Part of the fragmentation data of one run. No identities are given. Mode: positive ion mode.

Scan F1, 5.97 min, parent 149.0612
149.0613 100
105.0344 16
82.9111 5
79.9816 4
131.0536 4
91.9414 2

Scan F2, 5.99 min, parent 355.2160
107.0714 100
275.2574 15
187.0268 12
108.0748 10
89.0611 8
85.1019 7
276.2650 5
113.1337 4
124.9927 4
188.0302 3
355.2175 3
88.1182 2
79.9726 2
155.1471 2
353.1848 2
313.1928 2
129.1308 2
245.2183 2
169.0203 2
105.0357 2
187.0514 2
243.2146 2
99.1172 2
127.1506 2
213.2253 2
77.0419 2
131.1172 2
207.0520 2

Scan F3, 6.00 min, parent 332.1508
149.0607 100
150.0642 15
105.0346 13
151.0651 4
106.0401 3
313.1804 3
315.1304 3
163.0751 3
92.8911 3
239.0750 3
99.0460 2
139.0784 2
89.0607 2
317.1400 2
314.1803 2
145.0895 2
189.0216 2
86.1015 2
126.8459 2
313.2719 2
97.1206 2
96.0909 2
138.1399 2
271.2215 2
316.1324 2
151.0956 2
323.2295 2
221.1307 2

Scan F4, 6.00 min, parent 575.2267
337.1060 100
365.1379 60
261.1106 54
233.0786 53
366.1413 31
338.1075 26
572.4341 14
337.1405 12
367.1439 11
573.1809 11
573.3370 10
210.1182 10
573.4316 9
501.3231 9
177.1082 9
169.0926 8
89.0630 8
184.1207 8
129.0879 8
262.1142 8
251.1432 8
498.3987 8
175.1125 8
263.1150 8
296.1526 8
339.1156 8
193.1241 7
367.1997 7

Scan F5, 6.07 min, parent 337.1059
337.1052 100
319.2784 12
274.0510 11
292.1944 11
257.2474 10
152.1411 9
133.0890 9
335.1870 9
151.1008 8
105.0344 7
165.0766 7
275.1216 7
333.8042 7
308.2261 7
335.2731 6
160.9978 6
124.9612 6
123.0861 5
253.0181 5
313.2229 5
335.2185 5
121.0961 4
217.9792 2
84.9507 1
134.0424 1
172.2089 1
289.1509 1

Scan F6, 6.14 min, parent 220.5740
105.0336 100
160.9919 46
197.0102 36
209.0642 34
161.9980 31
179.0012 30
200.0555 24
100.9283 21
215.0218 20
178.1229 18
112.9726 17
180.0035 17
211.1943 17
213.9942 14
123.8414 14
106.0351 13
163.1157 13
164.9948 13
99.0875 13
217.0291 13
137.1301 10
219.0339 9
215.1881 8
216.1807 7
134.9691 6

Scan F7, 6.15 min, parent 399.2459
319.2838 100
151.0979 56
299.1646 40
199.0753 24
89.0607 24
320.2869 19
163.0807 14
101.0981 10
300.1686 10
169.1942 9
283.2579 9
105.0347 7
257.2569 7
98.9821 7
368.6716 7
283.3292 6
329.2868 6
133.0890 6
369.2061 6
397.2648 6
152.0960 5
301.1613 5
150.8345 5
267.1123 5
83.0867 5
147.1513 5
232.1306 5
95.0881 5

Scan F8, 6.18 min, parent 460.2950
363.3123 100
364.3154 33
380.3385 30
195.1245 19
89.0639 10
133.0874 10
381.3406 9
365.3149 7
107.0725 6
118.0887 5
151.0983 5
169.2003 5
113.1324 5
196.1310 5
177.1134 4
134.0874 4
213.2228 4
443.2809 4
152.0995 4
257.2490 4
292.2726 4
188.1112 3
382.3478 3
118.1048 3
406.0038 3
318.3024 3
309.2751 3
107.0888 3

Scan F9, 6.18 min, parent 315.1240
149.0618 100
105.0345 16
150.0641 12
245.2278 4
97.1021 4
149.9205 3
106.0852 3
120.9614 3
106.0396 2
237.1856 2
109.0478 2
155.1105 2
175.0966 2
102.0017 2
93.0771 2
91.1198 2
88.0735 2
147.1152 2
211.0761 2
246.2218 2
99.0837 2
151.0618 2
299.2809 2
139.1465 2
179.1540 2
151.0960 1
149.1184 1
130.0224 1

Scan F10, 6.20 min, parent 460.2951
363.3117 100
364.3149 20
195.1220 17
380.3369 15
133.0866 14
177.1140 11
196.1206 8
261.1122 6
443.2672 6
124.9945 4
381.3476 4
97.1069 4
169.1910 4
365.3141 4
117.0942 4
457.7855 4
135.1171 4
225.8559 4
199.1345 4
241.7536 4
275.2502 4
438.2342 4
454.8214 3
152.0406 3
181.1149 3
260.2403 3
239.0444 3
270.2927 3

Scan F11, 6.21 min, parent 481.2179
481.2149 100
401.2618 61
133.0871 37
375.2480 26
402.2594 26
385.2870 24
287.1854 21
243.1663 21
331.2158 18
419.2625 18
269.1794 18
249.7371 16
297.1114 15
438.1909 15
208.1319 15
225.1558 15
89.0621 14
225.1143 14
188.1127 14
357.2291 14
420.2864 14
97.1050 13
166.0127 13
437.1840 13
244.1690 13
358.2350 13
261.1790 12
473.2900 12

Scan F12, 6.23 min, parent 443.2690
363.3133 100
195.1251 22
89.0594 15
364.3131 13
177.1178 12
133.0890 11
233.0738 10
90.0626 7
233.1110 6
177.1400 6
117.0903 5
98.9115 5
347.7182 5
113.1015 5
351.1927 5
199.1204 5
364.3563 5
103.9037 5
196.1191 5
98.1046 5
147.0838 5
135.0916 5
174.0712 5
234.0814 5
99.1200 4
404.1032 4
213.2272 4
131.1696 4

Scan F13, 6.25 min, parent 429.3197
429.3214 100
427.3054 14
99.1193 5
151.1180 5
399.2469 5
86.0979 4
243.1620 4
172.9924 4
177.1122 4
163.1184 4
326.1849 4
152.0602 3
235.1389 3
87.0449 3
118.0895 3
243.2085 3
149.0601 3
403.7119 3
89.0594 3
352.2069 3
85.0992 3
117.0959 3
111.1189 3
191.1046 3
175.1377 3
115.0912 3
324.1561 3
393.3348 3

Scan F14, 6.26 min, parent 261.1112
261.1122 100
222.0867 20
181.0614 19
245.0628 18
149.0941 17
109.1101 17
166.0640 16
225.1515 16
155.1423 16
257.0403 14
167.1082 14
135.1217 14
218.0966 13
141.1350 12
209.1541 11
245.2216 11
208.1377 11
109.1454 4
219.2018 3

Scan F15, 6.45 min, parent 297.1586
279.1532 100
153.0833 57
251.1668 29
183.0876 25
95.0582 20
280.1522 20
169.0738 15
155.0659 15
297.1559 14
109.0695 13
149.0565 13
137.0987 12
178.1174 9
205.0390 9
179.0949 9
112.0509 9
145.0818 9
168.0640 9
261.1468 9
99.0139 9
121.0704 8
93.0445 8
151.1008 8
81.0518 8
144.9741 8
98.0373 8
127.0876 8
111.0861 8

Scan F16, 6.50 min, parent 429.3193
429.3210 100
85.1029 16
89.0606 16
127.1479 14
102.0700 10
155.0974 9
177.1129 9
146.0933 8
133.0863 8
329.1867 7
420.2878 7
230.1574 6
420.7928 6
375.1928 6
124.0828 6
254.1420 6
248.9118 6
340.2052 5
167.0929 5
334.2150 5
149.0602 5
188.1020 5
421.2893 5
168.1094 5
222.1398 5
154.0450 5
427.7653 5
205.0833 5

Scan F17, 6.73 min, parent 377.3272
377.3303 100
195.1254 97
177.1108 40
133.0881 36
363.3071 26
89.0605 26
99.1200 23
113.1348 18
107.0723 18
196.1241 13
357.8813 12
127.1708 11
134.0930 11
100.1291 11
159.9979 11
285.1591 11
149.0600 11
359.2967 10
90.0658 10
289.1677 10
86.1071 9
261.1100 9
184.2191 9
178.1176 9
195.1494 9
271.2674 9
227.1662 9
151.0983 9

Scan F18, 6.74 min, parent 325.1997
325.2001 100
240.2014 8
304.6903 8
269.1369 7
85.1028 7
251.0046 7
194.1531 7
229.1600 7
249.1562 7
101.0862 7
160.9952 7
236.0083 7
272.1816 6
323.1938 6
183.1537 6
186.2307 6
313.1031 6
305.1693 6
247.0833 6
196.2194 6
218.8722 5
265.1406 5
183.1967 5
282.2895 5
319.0474 5
296.1492 5
297.7523 5
117.1109 5

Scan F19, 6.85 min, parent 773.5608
773.5590 100
221.1386 19
89.0591 18
177.1135 16
271.2674 16
127.1495 13
133.0866 12
89.0707 12
353.2130 12
591.3594 12
769.5043 12
265.1730 11
685.4980 11
485.2896 11
309.1863 11
592.3653 10
445.2351 10
769.4674 9
272.2678 9
707.4932 9
771.4751 9
87.0448 9
175.1059 9
310.1902 9
729.5445 9
644.7493 8
315.2887 8
730.5250 8

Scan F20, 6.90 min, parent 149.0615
149.0621 100
105.0348 16
106.0398 7
105.0525 6
116.9863 4

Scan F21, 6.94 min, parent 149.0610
149.0610 100
105.0361 25
106.0920 9
84.9634 9
93.0712 8
116.9728 7
107.0866 6

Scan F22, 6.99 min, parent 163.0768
163.0763 100
105.0363 76
77.8870 41
99.0817 35
95.0881 28
132.9698 26
154.8429 24
143.9593 21
145.0873 18

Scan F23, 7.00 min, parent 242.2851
242.2878 100
146.0851 11
91.0553 11
99.0461 11
220.9861 11
145.0969 10
197.1172 10
207.1695 10
207.1323 10
230.2719 9
127.1462 9
197.0195 7
201.1002 7
99.1153 7
211.0646 7
131.8536 6
228.1382 6
163.0728 4
211.1368 3
197.0390 2
176.0123 1

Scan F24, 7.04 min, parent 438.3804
421.3560 100
133.0898 35
239.1519 33
438.3775 23
422.3558 19
151.0984 14
177.1108 14
317.1332 13
423.3580 12
133.1189 12
423.3705 11
155.0977 10
193.1602 10
177.0106 10
221.1332 9
147.0622 9
85.0994 9
318.1961 9
340.7222 9
183.2114 9
360.3038 9
119.0898 9
227.2515 8
215.1825 8
355.1754 8
398.2665 8
310.1872 8
329.6913 8

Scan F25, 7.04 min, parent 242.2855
242.2858 100
120.9343 17
149.0990 15
225.1485 14
205.2303 13
121.1005 13
201.8790 12
206.1379 12
101.0623 12
159.9628 11
205.1916 11
209.9887 11
226.2206 10
222.0808 10
224.2308 10
119.0833 10
203.0274 10
227.1604 10
163.0779 9
171.1229 9
205.1203 8
226.1848 8
208.0746 7
226.1638 7
185.1582 6
240.0013 5

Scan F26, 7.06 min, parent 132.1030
132.1016 100
86.0975 78
121.0590 16
111.0204 14
125.0457 11
87.1005 10
113.9637 6

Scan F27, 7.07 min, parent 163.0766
163.0766 100
105.0328 73
105.0497 27
117.0551 22
116.9712 17
143.9569 17
90.8960 12

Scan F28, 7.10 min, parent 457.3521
457.3472 100
431.2129 21
355.7447 21
149.0634 18
437.3397 17
377.2168 16
201.7687 16
324.0163 16
173.1332 15
429.2873 15
249.1562 14
261.1059 14
109.1059 14
449.3100 14
150.0689 13
437.0986 13
221.1366 13
233.1129 12
419.2273 11
449.8242 11
85.1028 11
253.9928 11
133.0867 11
217.1463 11
340.2084 11
455.3467 11
359.1723 10
245.1529 10

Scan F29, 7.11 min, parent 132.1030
86.0973 100
132.1024 50
110.0921 12
111.0327 11
87.1003 8
113.9697 8

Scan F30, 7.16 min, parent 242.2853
242.2856 100
149.0989 11
147.0886 9
227.1708 8
214.9725 8
223.0950 8
141.1279 7
149.1304 7
207.0978 7
139.1136 7
109.0997 6
125.9542 6
165.0000 6
183.1725 6
205.1941 6
190.8792 6
207.1436 6
175.0377 6
177.9877 6
187.1107 6
87.0504 6
225.1573 5
165.0893 5
213.0996 5
202.9791 5
167.1056 4
109.0665 3
159.1341 2

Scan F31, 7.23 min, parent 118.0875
118.0883 100
76.9337 12
114.9504 11
108.0144 8

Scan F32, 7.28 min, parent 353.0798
331.3024 100
332.3093 54
295.2881 51
111.0645 44
99.1253 39
114.0826 38
131.0969 37
264.0997 36
324.0453 36
77.9063 33
351.1250 33
351.2169 32
333.1910 30
145.0682 29
313.2891 28
313.3287 28
109.1040 27
225.2292 27
315.3023 27
331.2019 27
338.3342 26
251.2791 25
296.9609 25
168.0450 24
245.1066 24
242.7594 23
253.1764 23
256.7696 23

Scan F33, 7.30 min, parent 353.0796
351.2128 100
331.3066 91
99.0658 58
123.1258 48
147.0838 47
337.3035 47
324.1918 45
333.3054 45
335.0765 45
119.0919 44
324.1452 44
114.0931 43
159.0013 42
227.1154 42
130.0836 42
234.0883 42
152.0968 40
155.1398 40
131.0922 38
221.1515 38
313.1876 38
115.0783 34
310.0925 34
269.1664 33
338.2388 31
349.3475 31
212.1257 31
332.3050 30

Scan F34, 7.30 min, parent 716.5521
716.5557 100
133.0848 22
125.1301 20
400.4751 20
221.1367 19
368.2749 19
420.2293 18
177.1144 17
675.3801 17
287.1735 17
635.1501 16
634.4590 16
402.2154 15
461.1304 15
489.2857 15
285.1122 14
89.0631 14
478.3436 14
337.1057 13
407.0618 13
312.2912 13
371.0841 13
699.5311 13
127.0767 13
189.1639 12
412.3586 12
575.2333 12
133.1119 12

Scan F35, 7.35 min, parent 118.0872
118.0868 100
96.5102 24
105.5166 23
87.7881 14

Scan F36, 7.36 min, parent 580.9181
267.1579 100
337.1033 94
175.1342 63
145.1215 55
186.1246 47
273.1808 45
572.3970 43
505.3399 42
567.4509 41
302.2113 39
233.1794 37
146.1208 37
309.8364 35
108.0845 35
123.1190 33
117.0904 32
244.1663 30
159.1138 30
215.1512 30
296.0324 29
309.2733 29
157.1163 28
347.1841 28
245.1650 26
314.2151 26
177.1201 26
331.2336 25
251.1901 25

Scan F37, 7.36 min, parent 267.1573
267.1571 100
225.9152 26
207.0689 21
95.0860 21
220.9087 20
188.1151 19
265.1305 15
209.1192 13
260.7435 13
253.1377 13
107.0824 11
190.0120 9
208.1688 8

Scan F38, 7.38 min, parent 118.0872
118.0871 100
118.1178 11
116.9688 10
118.1107 10

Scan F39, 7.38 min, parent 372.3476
106.0855 100
372.3489 62
88.0740 38
149.0594 17
312.2835 17
127.0406 16
132.1067 16
90.9754 16
355.3506 16
165.1682 14
176.9784 14
213.2008 12
125.1521 12
331.2190 12
311.2934 12
354.3323 11
107.8758 10
215.0246 10
310.3019 10
214.1160 7
307.1480 7
83.0521 6
345.2939 6
188.0715 4
255.0802 4

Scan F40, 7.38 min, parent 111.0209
109.0178 100
99.0162 48
100.0315 44
78.0026 41
87.0043 41
84.9487 40
78.0623 18

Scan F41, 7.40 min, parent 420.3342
171.1402 100
172.1428 29
403.3111 17
263.0893 12
319.2251 12
271.2707 12
187.1461 11
289.8950 11
405.3251 11
153.0005 11
211.0876 10
280.1994 10
127.1149 10
418.2552 9
179.1379 9
379.7810 9
275.1347 9
361.9657 9
180.9998 9
195.1156 8
337.1173 8
401.3547 8
85.1029 8
235.0900 8
193.1960 8
233.0705 8
409.2465 8
105.0700 7

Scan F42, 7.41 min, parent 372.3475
106.0882 100
149.0622 84
372.3486 80
109.1026 58
325.3345 53
95.0881 49
311.3054 49
370.3004 49
370.1847 46
133.0684 43
267.0214 42
271.2314 41
330.1568 40
107.0970 38
333.1979 37
125.1323 36
162.9077 35
288.8805 35
335.2912 35
321.0354 34
278.0141 32
202.9706 27
333.1507 27
344.0508 25
339.9922 22
370.3492 20
208.1003 18
352.3374 18

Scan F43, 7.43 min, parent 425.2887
425.2887 100
180.9919 14
184.9906 12
205.1061 11
172.0995 10
276.3167 10
98.9848 10
354.1685 9
362.7380 9
365.1347 9
182.9872 9
191.1789 9
268.1696 8
86.0979 8
378.3243 8
261.1201 8
154.1091 8
157.0348 8
367.1812 8
217.0910 8
293.1128 8
377.2173 8
400.1135 7
324.3317 7
376.9317 7
181.9962 7
175.0063 7
294.1142 6

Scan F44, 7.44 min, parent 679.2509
365.1363 100
337.1053 58
366.1390 25
338.1087 16
337.1544 5
677.4864 5
365.1940 4
337.1451 4
367.1405 4
277.1097 3
225.0647 3
226.9384 3
231.1442 3
338.1711 3
583.4671 3
343.3576 3
529.3254 3
369.2919 3
393.2199 3
519.2527 3
225.1482 3
164.0895 2
298.1089 2
622.4385 2
203.1602 2
211.0729 2
330.9263 2
353.0164 2

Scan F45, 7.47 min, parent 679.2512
365.1378 100
337.1067 36
366.1406 15
338.1081 6
339.1080 4
677.4835 2
367.1413 2
469.3195 2
194.2113 2
233.1676 2
101.0742 2
133.0912 2
175.1297 2
275.9001 2
178.1230 2
351.2486 2
311.2942 2
291.2266 2
291.7051 2
167.9108 2
187.1107 2
371.1606 2
156.9848 1
159.1015 1
340.2634 1
261.1100 1
365.3052 1
243.0937 1

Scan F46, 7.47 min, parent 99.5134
99.5115 100
81.3527 95
88.0044 83
87.6598 41

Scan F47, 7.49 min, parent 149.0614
149.0610 100
105.0355 14
106.0343 8
88.8759 7
118.9643 6
95.0844 5
116.9758 4
115.8775 3
92.0941 2

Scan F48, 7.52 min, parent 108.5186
98.5102 100
97.5190 42
93.0869 4

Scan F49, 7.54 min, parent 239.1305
163.0771 100
105.0382 68
117.0924 21
163.1061 18
203.1184 18
131.0812 17
150.0937 16
119.9507 16
106.0404 15
179.0240 14
85.0151 14
111.1150 14
114.0531 14
223.1728 14
164.0791 14
123.0467 13
177.1273 13
214.9701 13
196.1169 13
207.0698 13
223.2025 13
215.1888 9
163.1340 6
165.1945 4
134.8656 2

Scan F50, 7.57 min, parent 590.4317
411.3606 100
204.1579 51
175.1313 46
117.0925 32
365.1466 27
233.1750 27
166.1299 27
429.3828 25
231.1570 24
412.3699 24
118.0986 20
291.2163 19
195.1506 19
337.1098 18
232.1403 18
137.1097 16
124.0808 16
108.0871 15
101.1105 15
338.1102 14
404.8039 14
394.3495 14
466.3497 14
157.1237 13
425.3067 13
89.0652 13
541.4000 12
125.1349 12

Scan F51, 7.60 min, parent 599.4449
115.0768 100
291.2179 84
365.1362 77
117.0926 74
244.1724 68
108.0856 63
175.1350 63
233.1759 56
505.3392 53
310.2116 52
283.1512 51
261.1081 50
283.2647 49
465.3474 47
270.7309 46
215.1525 45
289.2085 42
81.0344 41
250.1992 40
302.2136 40
329.2906 40
204.1547 39
186.1264 39
291.7189 37
349.2622 37
441.1187 37
285.0284 37
336.7489 37

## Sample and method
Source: Homo sapiens
Instrument: maXis
Preparation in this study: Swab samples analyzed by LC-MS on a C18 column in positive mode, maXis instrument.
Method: C18 column, positive mode, maXis
Material: skin swab, hand
Dataset: Surferbiome London
Tags: surferbiome, american gut
